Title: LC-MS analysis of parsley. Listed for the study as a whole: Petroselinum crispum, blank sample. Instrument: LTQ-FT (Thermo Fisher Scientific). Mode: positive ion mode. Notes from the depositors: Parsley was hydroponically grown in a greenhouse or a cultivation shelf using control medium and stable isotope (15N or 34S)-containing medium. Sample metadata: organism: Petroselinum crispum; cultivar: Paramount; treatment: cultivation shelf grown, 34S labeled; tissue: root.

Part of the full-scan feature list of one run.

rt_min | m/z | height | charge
25.05 | 726.3382 | 7.5e4 | 1
25.05 | 707.7372 | 6.7e4 | -
25.05 | 1218.4449 | 6.6e4 | -
25.05 | 700.7556 | 6.1e4 | -
25.05 | 693.2622 | 5.9e4 | 2
25.05 | 1033.4015 | 4.6e4 | -
25.05 | 470.1863 | 4.5e4 | -
25.05 | 742.3346 | 4.4e4 | -
25.05 | 368.1034 | 4.3e4 | -
25.05 | 487.2132 | 3.7e4 | -
25.05 | 417.1961 | 3.4e4 | -
25.05 | 209.1018 | 3.3e4 | -
25.05 | 517.7171 | 3.2e4 | -
25.05 | 384.1871 | 2.9e4 | -
25.05 | 402.1964 | 2.6e4 | -
25.05 | 441.0676 | 2.5e4 | -
25.05 | 458.2231 | 2.2e4 | -
25.05 | 1043.4048 | 2.2e4 | -
25.05 | 750.2076 | 2.2e4 | -
25.05 | 779.2625 | 2.1e4 | -
25.05 | 395.0622 | 2.1e4 | -
25.05 | 503.1966 | 2.1e4 | -
25.05 | 430.1912 | 2.0e4 | -
25.05 | 506.2234 | 1.9e4 | -
25.05 | 612.6477 | 1.8e4 | -
25.05 | 560.3218 | 1.7e4 | -
25.05 | 610.5675 | 1.4e4 | -
25.10 | 394.0554 | 4.5e4 | -
25.10 | 516.9736 | 2.1e4 | -
25.10 | 440.0606 | 1.6e4 | -
25.10 | 725.2462 | 1.4e4 | -
25.15 | 654.2817 | 1.9e4 | -
25.21 | 756.3123 | 5.7e4 | -
25.28 | 360.1497 | 1.7e4 | -
25.28 | 314.1441 | 1.5e4 | -
25.28 | 444.2060 | 1.3e4 | -
25.36 | 416.1755 | 1.2e5 | 1
25.36 | 339.0914 | 5.7e4 | 1
25.36 | 520.2234 | 3.0e4 | 1
25.36 | 321.0813 | 2.2e4 | -
25.36 | 437.1049 | 1.4e4 | -
25.36 | 814.3119 | 1.4e4 | -
25.42 | 379.2697 | 1.1e5 | 1
25.42 | 399.1486 | 1.7e4 | -
25.42 | 203.2227 | 1.6e4 | -
25.42 | 177.0543 | 1.5e4 | -
25.58 | 383.1440 | 1.6e5 | 1
25.74 | 248.0762 | 2.0e4 | -
26.01 | 370.1127 | 6.8e4 | 1
26.10 | 610.1698 | 9.4e4 | 1
26.10 | 358.1701 | 5.8e4 | -
26.10 | 488.1613 | 1.5e4 | -
26.19 | 540.1223 | 1.5e5 | -
26.19 | 553.1490 | 3.4e4 | -
26.19 | 314.1439 | 1.8e4 | -
26.19 | 292.1025 | 1.4e4 | -
26.37 | 416.1754 | 1.3e5 | 1
26.37 | 496.1653 | 1.2e5 | -
26.37 | 339.0916 | 6.7e4 | -
26.37 | 321.0816 | 3.2e4 | -
26.37 | 399.1485 | 1.9e4 | -
26.37 | 437.1052 | 1.5e4 | -
26.37 | 506.1573 | 1.3e4 | -
26.45 | 386.1431 | 1.8e4 | -
26.45 | 458.1497 | 1.7e4 | -
26.45 | 385.1699 | 1.2e4 | -
26.61 | 490.2120 | 2.9e4 | -
26.69 | 241.0539 | 7.5e4 | -
26.69 | 352.0855 | 6.5e4 | -
26.69 | 221.0653 | 1.7e4 | -
26.85 | 480.1701 | 4.8e4 | 1
26.85 | 537.1806 | 4.4e4 | 1
26.97 | 610.1700 | 1.2e5 | 1
26.97 | 370.1126 | 6.4e4 | 1
27.14 | 328.1962 | 1.9e4 | -
27.21 | 495.1102 | 8.1e4 | 1
27.21 | 502.2122 | 4.5e4 | 1
27.21 | 352.0853 | 4.3e4 | -
27.21 | 393.1020 | 2.5e4 | -
27.21 | 552.1012 | 1.5e4 | -
27.28 | 479.1364 | 4.5e4 | -
27.28 | 490.2127 | 2.6e4 | -
27.28 | 622.2343 | 2.5e4 | 1
27.37 | 249.0603 | 1.3e4 | -
27.44 | 460.2376 | 4.0e4 | -
27.44 | 312.1283 | 3.3e4 | -
27.44 | 432.2069 | 1.3e4 | -
27.61 | 488.1605 | 9.6e4 | 1
27.61 | 425.0916 | 4.6e4 | 1
27.66 | 320.1334 | 4.6e4 | -
27.66 | 842.3093 | 2.8e4 | 1
27.66 | 471.1342 | 1.7e4 | -
27.66 | 962.2467 | 1.5e4 | -
27.71 | 480.1705 | 4.1e4 | -
27.71 | 674.2859 | 3.6e4 | -
27.71 | 537.1817 | 3.3e4 | -
27.71 | 261.0183 | 3.2e4 | -
27.71 | 543.1464 | 1.7e4 | -
27.76 | 393.1160 | 6.3e4 | 1
27.76 | 377.1409 | 4.9e4 | -
27.76 | 731.2930 | 4.5e4 | -
27.76 | 747.2654 | 4.4e4 | -
27.76 | 259.0809 | 2.2e4 | -
27.76 | 967.4182 | 1.2e4 | -
27.81 | 355.1594 | 6.2e4 | -
27.81 | 330.9979 | 5.7e4 | 1
27.81 | 487.2021 | 3.5e4 | -
27.81 | 762.2222 | 2.5e4 | -
27.81 | 424.1032 | 1.3e4 | -
27.88 | 411.1126 | 1.3e5 | 1
27.88 | 666.2792 | 3.2e4 | -
27.88 | 828.3355 | 3.0e4 | -
27.88 | 302.0447 | 3.0e4 | -
27.88 | 495.1106 | 1.8e4 | -
27.94 | 622.2320 | 3.8e4 | -
27.99 | 322.2119 | 1.7e5 | 1
27.99 | 748.2733 | 5.5e4 | 1
27.99 | 460.2381 | 4.6e4 | -
27.99 | 444.0965 | 4.2e4 | -
27.99 | 449.2228 | 2.4e4 | -
28.10 | 606.2223 | 5.2e4 | -
28.10 | 457.1885 | 1.3e4 | -
28.15 | 402.1982 | 2.0e4 | -
28.15 | 473.1242 | 1.3e4 | -
28.20 | 615.1704 | 6.6e4 | -
28.20 | 487.2017 | 6.4e4 | -
28.20 | 526.0962 | 4.3e4 | -
28.20 | 517.7182 | 1.9e4 | -
28.20 | 416.2131 | 1.8e4 | -
28.20 | 962.2518 | 1.7e4 | -
28.20 | 486.2535 | 1.7e4 | -
28.20 | 398.2014 | 1.6e4 | -
28.20 | 843.0963 | 1.6e4 | -
28.20 | 256.0702 | 1.3e4 | -
28.25 | 295.1019 | 1.3e5 | 1
28.25 | 355.1595 | 9.0e4 | -
28.25 | 393.1156 | 8.7e4 | 1
28.25 | 747.2670 | 7.4e4 | -
28.25 | 731.2937 | 7.0e4 | -
28.25 | 527.1043 | 6.5e4 | 1
28.25 | 377.1410 | 6.4e4 | -
28.25 | 874.3905 | 5.8e4 | 1
28.25 | 488.1618 | 4.2e4 | -
28.25 | 408.0706 | 4.1e4 | -
28.25 | 880.2482 | 3.7e4 | 1
28.25 | 851.2985 | 3.1e4 | -
28.25 | 259.0807 | 2.9e4 | -
28.25 | 842.3074 | 2.8e4 | -
28.25 | 543.1498 | 2.2e4 | -
28.25 | 382.1191 | 2.2e4 | -
28.25 | 409.0783 | 2.2e4 | -
28.25 | 223.1176 | 2.1e4 | -
28.25 | 374.1325 | 1.6e4 | -
28.25 | 484.2027 | 1.6e4 | -
28.25 | 430.2292 | 1.3e4 | -
28.30 | 674.2863 | 3.4e4 | -
28.41 | 468.1854 | 1.4e5 | -
28.41 | 490.2118 | 1.2e5 | 1
28.41 | 638.2640 | 1.1e5 | -
28.41 | 473.1852 | 8.1e4 | 1
28.41 | 495.1678 | 6.5e4 | -
28.41 | 320.1333 | 5.1e4 | -
28.41 | 303.1072 | 1.5e4 | -
28.41 | 207.1125 | 1.4e4 | -
28.46 | 600.2276 | 9.7e4 | 1
28.46 | 452.1751 | 5.1e4 | -
28.46 | 482.2008 | 2.5e4 | -
28.51 | 392.1169 | 2.4e4 | -
28.51 | 1120.6103 | 1.4e4 | -
28.51 | 959.6864 | 1.3e4 | -
28.56 | 177.0543 | 6.7e4 | -
28.56 | 305.1853 | 5.3e4 | -
28.56 | 234.1122 | 4.7e4 | -
28.56 | 449.2221 | 2.1e4 | -
28.64 | 382.1700 | 6.3e4 | -
28.64 | 308.6568 | 4.2e4 | -
28.71 | 606.2229 | 8.4e4 | 1
28.71 | 776.1651 | 6.2e4 | 1
28.71 | 457.1904 | 4.0e4 | -
28.71 | 249.0603 | 2.7e4 | -
28.71 | 231.0498 | 1.8e4 | -
28.71 | 746.2680 | 1.6e4 | -
28.76 | 589.1956 | 8.3e4 | -
28.76 | 277.0913 | 7.3e4 | -
28.76 | 627.1513 | 3.4e4 | -
28.76 | 340.1595 | 3.2e4 | -
28.76 | 390.0472 | 1.7e4 | -
28.76 | 311.1240 | 1.5e4 | -
28.76 | 643.1159 | 1.4e4 | -
28.81 | 945.3868 | 2.6e4 | 2
28.81 | 333.0577 | 2.5e4 | -
28.81 | 754.2752 | 2.3e4 | -
28.86 | 638.2643 | 1.4e5 | 1
28.86 | 490.2115 | 7.4e4 | -
28.86 | 473.1861 | 5.3e4 | -
28.86 | 495.1675 | 3.9e4 | -
28.86 | 511.1413 | 3.9e4 | -
28.86 | 318.0792 | 2.2e4 | -
28.86 | 562.9508 | 1.9e4 | -
28.86 | 560.3232 | 1.6e4 | -
28.92 | 520.2381 | 1.3e5 | 1
28.92 | 964.8302 | 2.1e4 | -
28.98 | 166.0860 | 1.6e5 | 1
28.98 | 550.2479 | 7.6e4 | -
28.98 | 614.3236 | 3.2e4 | -
28.98 | 207.1124 | 2.9e4 | -
28.98 | 556.3619 | 2.8e4 | -
28.98 | 519.2130 | 2.7e4 | -
28.98 | 508.1991 | 2.3e4 | -
28.98 | 962.2424 | 2.3e4 | -
28.98 | 750.2047 | 2.0e4 | -
28.98 | 516.9742 | 2.0e4 | -
28.98 | 562.0722 | 1.8e4 | -
28.98 | 561.1963 | 1.7e4 | -
29.05 | 547.2478 | 9.1e4 | -
29.05 | 482.2011 | 8.0e4 | -
29.05 | 382.1699 | 6.2e4 | -
29.05 | 518.2215 | 3.9e4 | -
29.05 | 610.5652 | 1.5e4 | -
29.11 | 600.2273 | 7.5e4 | 1
29.11 | 432.1493 | 3.0e4 | -
29.17 | 452.1754 | 3.7e4 | -
29.23 | 312.1282 | 1.3e5 | 1
29.23 | 277.0911 | 5.6e4 | -
29.23 | 589.1950 | 4.0e4 | -
29.23 | 606.2235 | 3.0e4 | -
29.23 | 614.3323 | 2.2e4 | -
29.23 | 231.0495 | 1.8e4 | -
29.23 | 677.0229 | 1.3e4 | -
29.23 | 774.1725 | 1.3e4 | -
29.30 | 177.0543 | 4.9e4 | -
29.30 | 372.1859 | 3.6e4 | -
29.30 | 532.2223 | 3.4e4 | 1
29.30 | 458.1376 | 1.7e4 | -
29.30 | 305.1850 | 1.6e4 | -
29.30 | 396.1231 | 1.4e4 | -
29.36 | 335.1328 | 1.4e4 | -
29.36 | 368.0969 | 1.3e4 | -
29.47 | 318.0810 | 2.6e4 | -
29.54 | 432.1493 | 3.8e4 | -
29.61 | 543.1013 | 1.3e4 | -
29.69 | 450.1596 | 4.3e4 | -
29.69 | 532.2231 | 4.1e4 | -
29.69 | 510.1066 | 3.8e4 | -
29.69 | 882.2831 | 3.3e4 | -
29.69 | 382.2061 | 2.1e4 | -
29.69 | 533.0567 | 1.4e4 | -
29.69 | 488.1965 | 1.4e4 | -
29.74 | 318.0799 | 2.1e4 | -
29.80 | 396.1233 | 1.6e4 | -
29.99 | 746.2331 | 1.7e4 | -
30.06 | 461.2099 | 5.2e4 | 1
30.06 | 265.1753 | 2.2e4 | -
30.06 | 242.0996 | 2.1e4 | -
30.06 | 477.1835 | 1.8e4 | -
30.06 | 258.0733 | 1.4e4 | -
30.06 | 492.1388 | 1.3e4 | -
30.12 | 450.1600 | 3.5e4 | -
30.12 | 882.2868 | 2.9e4 | -
30.12 | 652.2419 | 1.6e4 | -
30.17 | 510.1069 | 2.3e4 | -
30.29 | 318.0801 | 2.1e4 | -
30.29 | 517.1183 | 2.1e4 | -
30.29 | 298.1493 | 2.0e4 | -
30.35 | 494.1862 | 5.7e4 | 1
30.42 | 582.1664 | 1.9e4 | -
30.47 | 578.1801 | 1.4e4 | -
30.47 | 335.1331 | 1.3e4 | -
30.47 | 368.2274 | 1.3e4 | -
30.53 | 532.2233 | 3.3e4 | -
30.53 | 348.1284 | 2.6e4 | -
30.53 | 425.0395 | 1.3e4 | -
30.59 | 458.1387 | 1.5e4 | -
30.59 | 728.3069 | 1.3e4 | -
30.71 | 339.0916 | 9.7e4 | 1
30.71 | 413.1646 | 5.7e4 | -
30.71 | 321.0811 | 4.0e4 | -
30.71 | 842.3480 | 3.7e4 | -
30.71 | 825.3217 | 3.6e4 | -
30.71 | 332.1332 | 3.0e4 | -
30.71 | 451.1205 | 1.8e4 | -
30.71 | 435.1471 | 1.5e4 | -
30.75 | 413.2024 | 1.5e4 | -
30.75 | 562.9525 | 1.2e4 | -
30.93 | 342.2117 | 2.9e4 | -
30.93 | 525.2169 | 1.3e4 | -
31.13 | 467.1519 | 9.7e4 | 1
31.13 | 451.1778 | 6.5e4 | 1
31.13 | 353.1336 | 4.0e4 | 1
31.13 | 490.2484 | 3.0e4 | -
31.13 | 504.2056 | 2.8e4 | -
31.13 | 332.1335 | 2.6e4 | -
31.13 | 429.1960 | 1.6e4 | -
31.21 | 552.1914 | 2.7e4 | -
31.27 | 502.1759 | 3.2e4 | -
31.27 | 425.0919 | 2.0e4 | -
31.32 | 480.1706 | 5.9e4 | 1
31.36 | 626.1904 | 2.7e4 | -
31.36 | 623.1807 | 1.7e4 | -
31.43 | 493.1535 | 1.5e4 | -
31.49 | 410.1397 | 6.1e4 | 1
31.49 | 464.1751 | 3.7e4 | -
31.56 | 972.2916 | 7.8e4 | 1
31.56 | 582.1654 | 7.1e4 | 1
31.56 | 565.1397 | 3.3e4 | -
31.56 | 547.1262 | 1.4e4 | -
31.71 | 474.1719 | 8.9e4 | 1
31.71 | 281.0988 | 1.3e4 | -
31.80 | 695.2394 | 1.4e4 | -
31.89 | 480.2193 | 8.2e4 | 1
31.89 | 457.2263 | 1.5e4 | -
31.97 | 439.2063 | 2.5e4 | -
32.08 | 394.1324 | 7.0e4 | 1
32.08 | 366.2119 | 4.5e4 | -
32.08 | 394.2435 | 1.8e4 | -
32.13 | 392.2274 | 4.1e4 | 1
32.13 | 364.1960 | 2.6e4 | -
32.20 | 638.1913 | 1.9e4 | -
32.27 | 520.1650 | 5.0e4 | -
32.27 | 663.2389 | 4.4e4 | -
32.34 | 951.4405 | 2.2e4 | -
32.40 | 614.3195 | 1.7e4 | -
32.46 | 442.1914 | 9.3e4 | 1
32.46 | 281.0990 | 3.7e4 | -
32.46 | 353.1334 | 3.5e4 | -
32.46 | 471.2068 | 2.4e4 | 1
32.46 | 396.1855 | 1.4e4 | -
32.46 | 321.0811 | 1.3e4 | -
32.54 | 486.1603 | 4.4e4 | -
32.54 | 354.1194 | 2.2e4 | -
32.54 | 456.2326 | 1.5e4 | -
32.69 | 339.0914 | 4.0e4 | 1
32.69 | 611.1606 | 3.2e4 | 1
32.69 | 773.2119 | 1.7e4 | -
32.69 | 566.1916 | 1.4e4 | -
32.69 | 538.2123 | 1.3e4 | -
32.76 | 525.2173 | 3.7e4 | 1
32.76 | 622.2345 | 1.4e4 | -
32.83 | 480.1704 | 1.4e5 | 1
32.83 | 309.1640 | 9.6e4 | 1
32.83 | 297.1804 | 6.8e4 | 1
32.83 | 501.0989 | 2.2e4 | -
32.83 | 647.2744 | 2.1e4 | -
32.83 | 485.1261 | 2.0e4 | -
32.83 | 500.1740 | 1.9e4 | -
32.89 | 875.8870 | 7.3e4 | 2
32.89 | 326.1439 | 5.3e4 | 1
32.89 | 542.2428 | 1.8e4 | -
32.95 | 450.1965 | 7.0e4 | 1
32.95 | 502.2121 | 3.4e4 | -
32.95 | 786.1659 | 1.9e4 | -
32.95 | 860.2384 | 1.7e4 | -
32.95 | 521.1839 | 1.6e4 | -
32.95 | 512.2316 | 1.3e4 | -
33.08 | 753.2928 | 3.2e4 | 1
33.08 | 491.1747 | 2.2e4 | -
33.08 | 495.2045 | 2.0e4 | -
33.12 | 468.2335 | 5.1e4 | -
33.12 | 276.1076 | 1.9e4 | -
33.17 | 485.1257 | 2.1e4 | -
33.17 | 291.1074 | 1.3e4 | -
33.22 | 575.1960 | 1.4e5 | 1
33.22 | 610.2342 | 6.3e4 | 1
33.22 | 615.1894 | 2.3e4 | -
33.22 | 463.1427 | 1.7e4 | -
33.27 | 667.2330 | 1.0e5 | 1
33.27 | 513.2074 | 1.8e4 | -
33.31 | 637.2604 | 4.1e4 | 1
33.31 | 624.1736 | 3.0e4 | -
33.31 | 559.1882 | 2.9e4 | -
33.31 | 810.2380 | 2.5e4 | -
33.31 | 581.1642 | 1.8e4 | -
33.31 | 597.1416 | 1.7e4 | -
33.31 | 405.1026 | 1.7e4 | -
33.37 | 567.2538 | 5.9e4 | -
33.37 | 380.1912 | 2.3e4 | -
33.37 | 363.1646 | 2.0e4 | -
33.50 | 797.2959 | 5.5e4 | 1
33.50 | 535.1934 | 3.3e4 | -
33.50 | 580.1960 | 1.6e4 | -
33.50 | 404.1371 | 1.3e4 | -
33.56 | 623.2074 | 5.0e4 | -
33.56 | 294.1532 | 2.7e4 | -
33.62 | 557.2258 | 2.2e4 | -
33.62 | 962.2520 | 1.6e4 | -
33.62 | 677.0189 | 1.5e4 | -
33.62 | 547.2120 | 1.3e4 | -
33.62 | 612.6474 | 1.3e4 | -
33.69 | 655.2693 | 9.2e4 | 1
33.69 | 817.2624 | 6.3e4 | -
33.69 | 409.1863 | 3.9e4 | -
33.69 | 595.3729 | 2.7e4 | -
33.69 | 609.1914 | 2.3e4 | -
33.69 | 964.8262 | 2.0e4 | -
33.69 | 246.1235 | 1.7e4 | -
33.69 | 562.9522 | 1.7e4 | -
33.69 | 614.7414 | 1.7e4 | -
33.69 | 750.2022 | 1.7e4 | -
33.69 | 747.0903 | 1.5e4 | -
33.69 | 959.6835 | 1.5e4 | -
